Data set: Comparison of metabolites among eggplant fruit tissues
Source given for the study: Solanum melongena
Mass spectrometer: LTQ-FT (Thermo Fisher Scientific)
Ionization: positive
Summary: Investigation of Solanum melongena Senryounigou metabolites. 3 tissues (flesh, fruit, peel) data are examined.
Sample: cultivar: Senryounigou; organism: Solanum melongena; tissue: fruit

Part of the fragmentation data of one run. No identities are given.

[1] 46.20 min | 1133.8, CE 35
1101.5;100.00
1102.5;52.10

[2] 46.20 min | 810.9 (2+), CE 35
736.4;100.00
737.2;85.50
679.9;63.53
680.6;53.66
1164.5;32.40
788.1;25.59
727.7;19.48
666.5;19.03
665.9;17.27
1165.5;15.49
1065.6;15.43
1222.7;14.83
793.1;13.53
722.4;13.49

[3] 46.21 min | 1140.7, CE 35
1081.7;100.00
1082.7;61.33
1121.6;39.45
1083.6;30.22
1122.7;26.00
1123.8;12.22
1081.1;9.83
1084.7;7.76
1010.9;5.27

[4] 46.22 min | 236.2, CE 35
86.1;100.00
87.1;6.77

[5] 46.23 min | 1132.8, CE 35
1101.4;100.00
1043.6;6.71

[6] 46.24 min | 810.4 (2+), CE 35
680.1;100.00
737.2;90.23
736.4;79.69
1164.6;40.36
788.2;28.34
722.7;27.08
666.1;24.79
1165.7;22.22
1221.7;20.64
681.1;16.25
1065.4;13.72
738.0;11.48
793.8;11.36
1066.5;10.18

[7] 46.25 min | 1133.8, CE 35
1101.5;100.00
1102.5;58.40

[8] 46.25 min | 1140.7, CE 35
1081.7;100.00
1082.7;53.91
1121.7;38.50
1122.7;24.24
1083.7;19.17
1123.8;7.60
1084.7;4.62
1010.6;4.47
1111.7;4.21
1053.7;4.20

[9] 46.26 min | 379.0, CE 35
310.0;100.00
312.0;27.81
311.0;13.20

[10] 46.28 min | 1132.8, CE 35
1101.6;100.00
1101.0;15.59
1043.5;5.43

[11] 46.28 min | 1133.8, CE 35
1101.5;100.00
1102.5;53.27
1043.6;4.35

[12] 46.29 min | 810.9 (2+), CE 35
736.4;100.00
737.1;84.72
679.9;70.75
680.6;67.92
1164.7;36.40
666.2;30.03
723.1;28.15
1165.6;22.56
788.5;19.13
1221.6;17.65
793.3;17.49
738.0;15.61
787.9;15.56
1065.4;14.62

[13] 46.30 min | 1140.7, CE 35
1081.6;100.00
1082.7;55.76
1121.7;36.25
1083.7;22.89
1122.7;20.23
1123.7;8.32
1084.8;7.29
1010.7;4.41

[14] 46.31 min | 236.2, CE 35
86.1;100.00
87.1;5.89

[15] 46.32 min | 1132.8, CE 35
1101.5;100.00
1043.6;4.79
1102.5;4.55

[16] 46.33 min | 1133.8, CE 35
1101.5;100.00
1102.5;45.36

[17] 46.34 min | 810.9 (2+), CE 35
736.6;100.00
679.8;37.70
680.5;34.81
737.6;26.25
1164.6;22.06
722.7;18.13
666.1;16.71
788.1;15.22
793.5;13.93
1221.7;11.43
1165.7;11.36
1065.6;7.88
1222.7;6.37
727.8;6.25

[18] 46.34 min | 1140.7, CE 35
1081.7;100.00
1082.7;60.94
1121.6;39.09
1083.7;22.61
1122.7;21.69
1123.7;9.64
1084.6;6.57
1010.6;5.91

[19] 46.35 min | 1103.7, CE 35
665.4;100.00
666.4;34.86
1043.4;30.59
1044.6;29.15
647.3;24.98
1083.5;20.63
1084.6;16.58
892.4;15.66
607.4;13.99
486.4;13.88
648.4;11.94
485.4;11.35
1045.6;8.83
667.5;8.41

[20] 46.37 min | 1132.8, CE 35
1101.5;100.00

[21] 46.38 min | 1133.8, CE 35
1101.5;100.00
1102.5;47.92

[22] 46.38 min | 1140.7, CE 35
1081.7;100.00
1082.7;64.70
1121.7;39.36
1083.7;21.95
1122.7;20.25
1123.7;7.35
1084.7;6.87
1053.7;4.79
1010.6;4.48

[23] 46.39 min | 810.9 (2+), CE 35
736.6;100.00
680.1;59.67
737.6;22.63
1164.6;19.42
666.1;18.70
788.1;16.69
722.6;13.20
1165.6;11.54
681.1;10.78
1065.6;9.22
1221.7;9.19
793.2;7.67
1066.6;6.81
727.7;6.59

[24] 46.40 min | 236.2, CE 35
86.1;100.00
87.1;5.70

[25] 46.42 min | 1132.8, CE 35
1101.4;100.00

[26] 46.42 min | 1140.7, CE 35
1081.7;100.00
1082.7;57.08
1121.7;43.33
1122.7;22.94
1083.7;19.71
1123.8;9.89
1084.9;6.49

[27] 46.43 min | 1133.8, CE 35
1101.5;100.00
1102.5;45.17

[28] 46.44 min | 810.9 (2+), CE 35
736.6;100.00
679.9;38.45
680.6;36.08
1164.6;23.05
788.1;20.92
737.6;17.27
666.6;11.97
665.8;11.74
723.2;11.15
1065.6;9.19
1165.6;9.11
793.2;8.02
1221.7;7.56
722.4;7.55

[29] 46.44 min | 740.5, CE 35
599.5;100.00
600.4;45.48
597.0;7.90
597.6;5.72
595.7;4.34
629.7;4.30

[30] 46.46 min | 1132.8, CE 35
1101.5;100.00
1043.5;5.54
